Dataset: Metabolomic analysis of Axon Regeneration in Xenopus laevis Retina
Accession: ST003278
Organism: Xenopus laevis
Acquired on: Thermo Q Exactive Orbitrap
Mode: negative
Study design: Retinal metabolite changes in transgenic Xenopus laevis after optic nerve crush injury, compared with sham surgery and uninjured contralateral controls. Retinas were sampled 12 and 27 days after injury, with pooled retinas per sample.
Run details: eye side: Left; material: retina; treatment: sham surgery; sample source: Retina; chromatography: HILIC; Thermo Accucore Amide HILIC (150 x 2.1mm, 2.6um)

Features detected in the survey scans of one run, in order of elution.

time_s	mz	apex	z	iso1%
54	128.9585	1.6e4	-	-
54	270.7512	1.8e3	-	-
54	87.7226	1.6e3	-	-
55	92.0058	3.8e4	-	-
55	107.9927	1.7e4	-	-
55	91.0039	7.7e3	-	-
55	404.8466	1.7e3	-	-
55	338.8593	1.4e3	-	-
56	132.8636	2.4e3	-	-
57	311.1689	1.4e4	1	21
57	297.1532	7.8e3	1	16
57	211.0179	5.4e3	-	-
57	316.7392	4.9e3	-	-
57	249.9423	4.2e3	-	-
57	327.2333	2.7e3	-	-
57	87.7165	2.1e3	-	-
57	168.8355	2.1e3	-	-
57	119.9750	1.4e3	-	-
57	152.0015	1.4e3	-	-
58	128.9585	3.8e4	-	-
58	166.8324	3.8e4	-	-
58	231.9315	3.8e4	-	-
58	126.8800	3.7e4	-	-
58	189.9310	3.6e4	-	-
58	248.9605	3.6e4	-	-
58	157.8716	3.5e4	-	-
58	209.8334	3.5e4	-	-
58	226.8014	3.4e4	-	-
58	161.8416	3.3e4	-	-
58	146.9377	2.8e4	-	-
58	178.8797	2.8e4	-	-
58	226.9782	2.7e4	-	-
58	135.9700	2.7e4	-	-
58	325.1845	2.3e4	1	19
58	265.1481	2.3e4	1	12
58	174.8642	2.1e4	-	-
58	128.8770	2.1e4	-	-
58	186.0014	2.1e4	-	-
58	126.9040	2.1e4	-	-
58	258.9160	2.1e4	-	-
58	139.0010	2.0e4	-	-
58	332.0909	1.9e4	1	22
58	316.9480	1.6e4	-	-
58	342.1196	1.6e4	-	-
58	235.9260	1.6e4	-	-
58	178.8148	1.5e4	-	-
58	176.8166	1.5e4	-	-
58	179.9021	1.5e4	-	-
58	164.0040	1.5e4	-	-
58	169.8732	1.3e4	-	-
58	159.8686	1.3e4	-	-
58	129.9747	1.2e4	-	-
58	257.8193	1.2e4	-	-
58	336.8591	1.2e4	-	-
58	264.9346	1.2e4	-	-
58	228.7985	1.2e4	-	-
58	168.8747	1.1e4	-	-
58	171.8704	1.1e4	-	-
58	180.8780	1.1e4	-	-
58	188.9325	1.1e4	-	-
58	196.9465	1.0e4	-	-
58	255.8221	1.0e4	-	-
58	215.8682	9.7e3	-	-
58	384.9357	8.9e3	-	-
58	257.9191	8.9e3	-	-
58	159.8443	8.7e3	-	-
58	335.8622	8.5e3	-	-
58	245.9473	8.5e3	-	-
58	326.8301	8.3e3	-	-
58	339.2001	8.1e3	-	-
58	145.9408	7.9e3	-	-
58	188.9857	7.7e3	-	-
58	224.9708	7.4e3	-	-
58	182.9962	7.3e3	-	-
58	488.0748	7.3e3	-	-
58	203.8439	7.0e3	-	-
58	267.9530	6.9e3	-	-
58	183.8477	6.8e3	-	-
58	225.8971	6.6e3	-	-
58	490.0719	6.4e3	-	-
58	332.9222	6.1e3	-	-
58	217.8652	6.1e3	-	-
58	161.8490	5.9e3	-	-
58	220.8140	5.7e3	-	-
58	325.8333	5.5e3	-	-
58	152.9246	5.5e3	-	-
58	181.8992	5.4e3	-	-
58	194.9238	5.4e3	-	-
58	157.8622	5.4e3	-	-
58	122.9746	5.3e3	-	-
58	218.8168	5.2e3	-	-
58	178.9037	5.1e3	-	-
58	238.9316	5.0e3	-	-
58	185.8448	4.9e3	-	-
58	124.0063	4.8e3	-	-
58	160.0065	4.8e3	-	-
58	118.9297	4.4e3	-	-
58	326.9036	4.4e3	-	-
58	211.8305	4.3e3	-	-
58	173.8674	4.2e3	-	-
58	247.8902	4.0e3	-	-
58	241.7577	4.0e3	-	-
58	200.1188	3.9e3	-	-
58	163.8461	3.7e3	-	-
58	172.9097	3.6e3	-	-
58	232.9316	3.6e3	-	-
58	244.0284	3.4e3	-	-
58	324.6999	3.3e3	-	-
58	206.7890	3.2e3	-	-
58	227.8941	3.2e3	-	-
58	116.9274	3.2e3	-	-
58	400.9095	3.1e3	-	-
58	318.7984	3.1e3	-	-
58	130.9567	3.0e3	-	-
58	173.0843	2.9e3	-	-
58	316.8746	2.9e3	-	-
58	159.8778	2.9e3	-	-
58	318.7375	2.8e3	-	-
58	144.9423	2.7e3	-	-
58	308.7697	2.7e3	-	-
58	322.7022	2.6e3	-	-
58	306.9195	2.6e3	-	-
58	130.8741	2.5e3	-	-
58	127.9471	2.5e3	-	-
58	159.8592	2.4e3	-	-
58	313.7365	2.4e3	-	-
58	247.8098	2.4e3	-	-
58	208.7861	2.4e3	-	-
58	234.9068	2.4e3	-	-
58	182.8099	2.3e3	-	-
58	492.0690	2.3e3	-	-
58	127.8690	2.3e3	-	-
58	124.8846	2.3e3	-	-
58	326.6976	2.2e3	-	-
58	179.8412	2.2e3	-	-
58	125.8830	2.1e3	-	-
58	520.9106	2.1e3	-	-
58	172.9405	2.0e3	-	-
58	156.9957	2.0e3	-	-
58	165.0219	1.9e3	-	-
58	221.9025	1.8e3	-	-
58	236.9048	1.8e3	-	-
58	133.9907	1.7e3	-	-
58	172.8297	1.7e3	-	-
58	215.0324	1.6e3	-	-
58	212.8816	1.4e3	-	-
64	93.0067	7.8e3	-	-
65	135.9700	1.1e4	-	-
65	208.9875	1.7e3	-	-
66	87.7190	2.3e3	-	-
69	421.2271	3.6e4	-	-
69	128.9585	3.5e4	-	-
69	180.8990	3.1e4	-	-
69	157.8716	3.0e4	-	-
69	137.0082	2.9e4	-	-
69	68.9944	2.8e4	-	-
69	189.9310	2.2e4	-	-
69	82.9529	1.6e4	-	-
69	316.9482	1.4e4	-	-
69	258.9160	1.4e4	-	-
69	235.9261	1.2e4	-	-
69	159.9936	9.7e3	-	-
69	332.9224	8.3e3	-	-
69	384.9359	7.4e3	-	-
69	210.8837	5.4e3	-	-
69	225.8971	5.4e3	-	-
69	238.8582	4.9e3	-	-
69	335.8623	4.4e3	-	-
69	326.8302	4.1e3	-	-
69	250.8842	3.7e3	-	-
69	265.8511	2.2e3	-	-
70	198.8079	1.5e4	-	-
71	167.8359	6.3e3	-	-
71	296.9817	1.5e3	-	-
72	218.0933	3.5e4	-	-
72	93.0067	2.9e4	-	-
72	91.0009	2.2e4	-	-
72	91.0039	1.8e4	-	-
72	110.9746	1.3e4	-	-
72	112.9823	1.3e4	-	-
72	112.9864	1.1e4	-	-
72	84.9499	6.9e3	-	-
72	104.9527	5.3e3	-	-
72	91.0005	5.3e3	-	-
72	90.9937	5.1e3	-	-
72	98.9056	4.2e3	-	-
72	257.9191	4.0e3	-	-
72	112.9524	2.2e3	-	-
72	87.7177	1.7e3	-	-
72	228.9940	1.6e3	-	-
73	185.8650	6.9e3	-	-
73	134.8630	6.8e3	-	-
73	160.8377	5.6e3	-	-
73	217.8652	4.3e3	-	-
73	182.8994	2.0e3	-	-
74	87.7146	2.0e3	-	-
75	255.8223	4.1e4	-	-
75	198.8079	4.0e4	-	-
75	248.9605	3.8e4	-	-
75	186.0014	3.7e4	-	-
